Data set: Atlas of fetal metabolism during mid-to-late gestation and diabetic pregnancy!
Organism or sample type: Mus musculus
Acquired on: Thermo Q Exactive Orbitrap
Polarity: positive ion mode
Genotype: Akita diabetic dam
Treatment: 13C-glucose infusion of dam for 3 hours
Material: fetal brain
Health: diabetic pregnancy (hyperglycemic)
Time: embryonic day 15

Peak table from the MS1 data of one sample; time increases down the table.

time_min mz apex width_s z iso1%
22.32 188.0239 6.9e3 198 - -
22.32 282.9242 6.1e3 143 - -
22.32 164.0243 5.8e3 168 - -
22.32 219.9705 5.7e3 154 - -
22.32 251.9927 5.1e3 80 - -
22.32 99.0555 4.5e3 56 - -
22.32 112.0506 4.5e3 135 - -
22.32 104.0822 4.4e3 52 - -
22.32 179.0101 4.1e3 73 - -
22.32 191.1273 3.7e3 45 - -
22.38 164.0665 1.3e5 215 1 11
22.38 212.0593 5.9e4 45 - -
22.38 260.9968 8.0e3 157 - -
22.38 171.1717 6.5e3 45 - -
22.38 171.0879 5.8e3 118 - -
22.38 218.9836 5.3e3 143 - -
22.38 271.0895 4.5e3 27 - -
22.38 201.1230 4.5e3 69 - -
22.44 182.0232 6.3e4 223 - -
22.44 141.0506 4.6e4 188 - -
22.44 212.1144 1.7e4 34 - -
22.44 247.9822 1.2e4 164 - -
22.44 203.9931 6.8e3 150 - -
22.44 224.0751 4.4e3 87 - -
22.44 188.0913 4.1e3 28 - -
22.50 166.0458 8.3e4 223 1 12
22.50 195.9767 1.6e4 159 - -
22.50 325.9595 7.4e3 150 - -
22.50 143.0300 7.3e3 212 - -
22.50 419.9138 6.5e3 150 - -
22.50 200.9315 6.4e3 111 - -
22.50 88.0581 5.3e3 59 - -
22.50 275.9560 4.4e3 45 - -
22.56 212.0628 4.4e4 14 - -
22.56 274.0560 1.7e4 163 - -
22.56 143.0482 7.1e3 192 - -
22.56 116.0019 6.6e3 157 - -
22.56 371.0996 4.7e3 31 - -
22.56 101.0599 4.0e3 42 - -
22.56 284.9871 3.8e3 48 - -
22.61 139.0176 1.4e5 194 1 4
22.61 122.0062 4.1e4 167 1 12
22.61 203.9553 2.6e4 167 - -
22.61 125.0378 1.2e4 185 - -
22.61 197.0086 1.2e4 146 - -
22.61 223.9855 6.4e3 143 - -
22.61 82.0142 5.9e3 142 - -
22.61 220.9188 5.9e3 139 - -
22.61 125.0193 5.0e3 181 - -
22.67 186.9436 5.0e4 163 1 12
22.67 202.9212 4.2e4 160 - -
22.67 135.0664 4.1e4 215 - -
22.67 137.9835 4.1e4 167 - -
22.67 97.9916 4.1e4 188 - -
22.67 120.9722 3.9e4 167 - -
22.67 162.9286 3.6e4 163 - -
22.67 136.9495 2.0e4 160 - -
22.67 275.0901 1.9e4 160 - -
22.67 291.0676 1.8e4 142 - -
22.67 163.0325 1.7e4 170 - -
22.67 96.9575 1.5e4 160 - -
22.67 198.0966 1.5e4 135 - -
22.67 290.0337 1.5e4 149 - -
22.67 239.9634 1.2e4 139 - -
22.67 261.9451 7.3e3 153 - -
22.67 304.9358 7.2e3 153 - -
22.73 128.9533 9.6e4 173 - -
22.73 212.1765 7.4e4 82 - -
22.73 256.0581 3.9e4 183 - -
22.73 212.1249 3.3e4 23 - -
22.73 212.0524 1.6e4 228 - -
22.73 126.0524 1.5e4 34 - -
22.73 202.0681 1.1e4 156 - -
22.73 166.9746 9.7e3 176 - -
22.73 296.0504 9.2e3 166 - -
22.78 212.0861 7.7e4 30 - -
22.78 212.1050 6.5e4 144 - -
22.78 212.0808 2.8e4 201 - -
22.78 173.1281 1.8e4 215 - -
22.78 212.0778 1.6e4 64 - -
22.78 212.0329 1.5e4 176 - -
22.78 215.1018 7.1e3 232 - -
22.84 212.0839 7.6e4 204 - -
22.84 332.2783 4.1e4 20 - -
22.84 304.2472 4.1e4 26 - -
22.84 378.8993 2.2e4 180 - -
22.84 438.3773 1.8e4 23 - -
22.84 316.2834 1.6e4 23 - -
22.84 262.2370 1.4e4 20 - -
22.84 299.2572 1.4e4 23 - -
22.84 545.9973 1.3e4 30 - -
22.84 408.3671 1.2e4 16 - -
22.84 147.1124 1.2e4 48 - -
22.84 257.2212 1.1e4 20 - -
22.84 452.3931 1.1e4 16 - -
22.84 287.2208 1.1e4 16 - -
22.84 482.4034 1.1e4 16 - -
22.84 274.9305 1.0e4 20 - -
22.84 241.2156 1.0e4 20 - -
22.84 316.1870 9.4e3 13 - -
22.84 256.9826 8.1e3 177 - -
22.89 149.0230 1.7e5 23 1 10
22.89 290.2680 1.4e5 23 1 18
22.89 447.9130 1.2e5 16 - -
22.89 432.2366 1.1e5 23 1 30
22.89 449.9102 9.7e4 20 - -
22.89 278.2105 7.9e4 20 1 19
22.89 415.2101 6.0e4 23 1 30
22.89 445.9161 6.0e4 20 - -
22.89 327.0069 5.2e4 23 - -
22.89 428.8897 4.6e4 20 - -
22.89 451.9073 3.9e4 20 - -
22.89 258.2419 3.8e4 23 - -
22.89 295.2370 3.7e4 20 - -
22.89 346.9807 3.4e4 180 - -
22.89 315.2519 3.3e4 20 - -
22.89 318.2992 3.3e4 23 - -
22.89 223.0958 3.1e4 26 - -
22.89 288.2523 3.0e4 23 - -
22.89 258.2055 2.8e4 23 - -
22.89 353.2649 2.4e4 16 - -
22.89 330.2162 2.3e4 23 - -
22.89 423.2475 2.3e4 23 - -
22.89 186.1484 2.3e4 44 - -
22.89 267.2055 2.2e4 20 - -
22.89 216.1954 2.1e4 23 - -
22.89 284.1959 2.0e4 30 - -
22.89 452.8800 1.9e4 23 - -
22.89 373.9438 1.8e4 173 - -
22.89 394.3514 1.8e4 23 - -
22.89 306.2991 1.8e4 16 - -
22.89 212.1110 1.7e4 40 - -
22.89 249.1848 1.7e4 20 - -
22.89 286.2732 1.6e4 20 - -
22.89 212.1364 1.6e4 30 - -
22.89 350.3253 1.6e4 23 - -
22.89 230.2106 1.6e4 16 - -
22.89 285.2162 1.5e4 16 - -
22.89 255.2312 1.5e4 30 - -
22.89 246.1955 1.4e4 16 - -
22.89 348.3094 1.3e4 16 - -
22.89 232.1900 1.3e4 20 - -
22.89 293.2215 1.2e4 20 - -
22.89 292.2835 1.2e4 13 - -
22.89 311.9438 1.1e4 169 - -
22.89 453.9013 1.1e4 117 - -
22.89 380.3357 1.1e4 16 - -
22.89 283.2621 1.0e4 20 - -
22.89 253.1902 1.0e4 13 - -
22.89 380.2998 9.8e3 16 - -
22.89 239.1273 9.2e3 16 - -
22.89 399.2491 9.0e3 16 - -
22.89 265.1902 8.5e3 16 - -
22.89 344.0334 8.4e3 13 - -
22.89 146.1172 8.1e3 47 - -
22.94 238.1794 1.1e5 23 1 14
22.94 430.8866 8.9e4 20 1 11
22.94 158.1536 7.8e4 26 - -
22.94 330.1688 5.7e4 23 1 22
22.94 205.0855 5.3e4 23 - -
22.94 272.2575 4.9e4 20 - -
22.94 200.2005 4.9e4 16 - -
22.94 190.0494 4.4e4 26 - -
22.94 172.1691 4.3e4 20 - -
22.94 213.0938 4.1e4 30 - -
22.94 405.1982 4.1e4 26 - -
22.94 315.1573 3.9e4 30 - -
22.94 401.2464 3.9e4 30 - -
22.94 212.1797 3.6e4 33 - -
22.94 231.1157 3.2e4 26 - -
22.94 244.2262 3.0e4 23 - -
22.94 300.2886 2.9e4 20 - -
22.94 214.1795 2.9e4 23 - -
22.94 256.2261 2.8e4 23 - -
22.94 186.1849 2.8e4 23 - -
22.94 434.8806 2.7e4 16 - -
22.94 680.4780 2.4e4 20 1 43
22.94 375.9361 2.4e4 26 - -
22.94 211.1689 2.4e4 26 - -
22.94 196.0801 2.3e4 208 - -
22.94 198.1850 2.2e4 23 - -
22.94 381.2958 2.2e4 20 - -
22.94 353.2058 2.0e4 23 - -
22.94 297.1587 2.0e4 26 - -
22.94 212.1081 1.9e4 218 - -
22.94 222.1484 1.8e4 20 - -
22.94 219.0982 1.8e4 20 - -
22.94 370.9808 1.8e4 33 - -
22.94 177.1269 1.7e4 23 - -
22.94 355.3669 1.7e4 20 - -
22.94 310.2001 1.6e4 23 - -
22.94 193.1582 1.6e4 23 - -
22.94 251.1747 1.6e4 16 - -
22.94 335.1565 1.5e4 30 - -
22.94 161.0957 1.5e4 23 - -
22.94 376.3407 1.5e4 20 - -
22.94 318.9377 1.5e4 30 - -
22.94 226.1793 1.5e4 23 - -
22.94 166.0859 1.5e4 30 - -
22.94 212.0748 1.5e4 26 - -
